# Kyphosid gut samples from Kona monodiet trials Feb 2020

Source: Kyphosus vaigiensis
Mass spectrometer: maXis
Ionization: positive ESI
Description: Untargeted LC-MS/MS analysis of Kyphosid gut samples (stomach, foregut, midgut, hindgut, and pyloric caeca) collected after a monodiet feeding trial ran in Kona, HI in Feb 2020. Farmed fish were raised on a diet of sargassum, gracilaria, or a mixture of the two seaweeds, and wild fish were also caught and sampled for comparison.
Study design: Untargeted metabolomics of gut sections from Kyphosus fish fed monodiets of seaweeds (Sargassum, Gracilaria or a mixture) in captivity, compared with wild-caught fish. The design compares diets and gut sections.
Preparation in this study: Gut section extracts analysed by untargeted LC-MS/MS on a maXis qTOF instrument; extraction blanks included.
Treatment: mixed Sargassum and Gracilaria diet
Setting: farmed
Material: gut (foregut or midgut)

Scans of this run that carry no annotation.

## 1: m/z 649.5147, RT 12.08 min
[90.978:5.5]
[158.965:15.2]
[175.034:5.7]
[226.951:5.0]
[312.040:7.9]
[347.093:6.7]
[647.435:7.2]
[647.500:4.0]
[649.515:100.0]

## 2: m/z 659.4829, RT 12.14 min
[90.978:3.9]
[158.964:7.1]
[226.952:10.2]
[264.266:3.3]
[301.211:3.3]
[588.531:41.7]
[589.480:20.5]
[589.532:24.7]
[590.487:9.4]
[590.526:5.8]
[591.496:100.0]
[592.502:41.2]
[593.498:6.7]

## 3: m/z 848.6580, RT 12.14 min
[158.964:1.8]
[200.950:3.9]
[226.951:5.7]
[362.924:1.7]
[430.911:1.7]
[846.633:1.5]
[848.661:100.0]

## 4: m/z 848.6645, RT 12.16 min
[200.953:2.1]
[216.923:1.8]
[226.954:4.2]
[845.434:2.5]
[846.642:3.3]
[848.660:100.0]

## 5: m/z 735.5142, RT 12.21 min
[90.977:1.7]
[226.949:1.4]
[327.230:1.9]
[341.305:1.9]
[383.253:2.2]
[667.527:100.0]
[668.530:48.3]
[669.535:10.6]
[670.537:1.6]

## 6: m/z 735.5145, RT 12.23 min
[327.228:1.8]
[341.305:2.7]
[383.255:1.6]
[667.527:100.0]
[668.530:47.1]
[669.534:10.4]
[670.537:1.6]

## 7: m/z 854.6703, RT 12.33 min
[158.963:1.5]
[200.953:0.9]
[216.922:0.7]
[226.952:5.8]
[282.276:1.3]
[300.286:0.8]
[310.928:1.5]
[312.048:0.6]
[362.924:1.7]
[378.914:0.8]
[430.913:0.8]
[446.901:1.1]
[514.888:0.8]
[678.632:1.9]
[696.651:1.8]
[850.673:0.6]
[851.673:2.5]
[852.657:9.8]
[854.668:100.0]

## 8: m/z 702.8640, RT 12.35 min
[90.978:3.2]
[158.964:23.6]
[159.969:1.6]
[200.952:3.4]
[226.952:100.0]
[227.956:4.1]
[294.941:6.2]
[362.850:2.1]
[362.926:16.0]
[430.912:5.3]
[497.261:4.1]

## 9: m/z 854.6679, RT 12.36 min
[146.020:0.6]
[158.963:1.6]
[174.952:1.0]
[200.952:1.0]
[226.952:4.9]
[242.942:0.5]
[282.277:1.5]
[300.291:0.7]
[310.929:2.3]
[336.927:0.6]
[352.896:0.5]
[362.926:1.1]
[378.918:1.8]
[379.912:0.5]
[430.913:0.6]
[446.898:1.0]
[498.908:0.6]
[514.886:1.0]
[676.628:1.4]
[678.633:1.1]
[679.635:0.9]
[692.615:0.5]
[696.650:1.5]
[850.666:0.9]
[851.672:2.3]
[852.654:8.9]
[854.668:100.0]

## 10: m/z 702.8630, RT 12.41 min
[90.977:5.3]
[158.964:23.2]
[200.951:1.7]
[226.951:100.0]
[227.954:4.3]
[294.864:1.3]
[294.941:6.0]
[362.853:2.0]
[362.926:21.7]
[363.929:1.4]
[430.914:9.0]
[497.257:1.1]

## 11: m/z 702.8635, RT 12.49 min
[90.976:6.3]
[158.964:22.9]
[200.956:1.2]
[226.951:100.0]
[227.956:3.9]
[228.956:1.8]
[294.865:1.2]
[294.940:3.4]
[362.868:1.2]
[362.926:16.1]
[430.913:6.3]

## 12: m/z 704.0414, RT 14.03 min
[83.061:4.1]
[602.017:8.1]
[622.039:11.1]
[644.010:100.0]
[645.014:15.2]
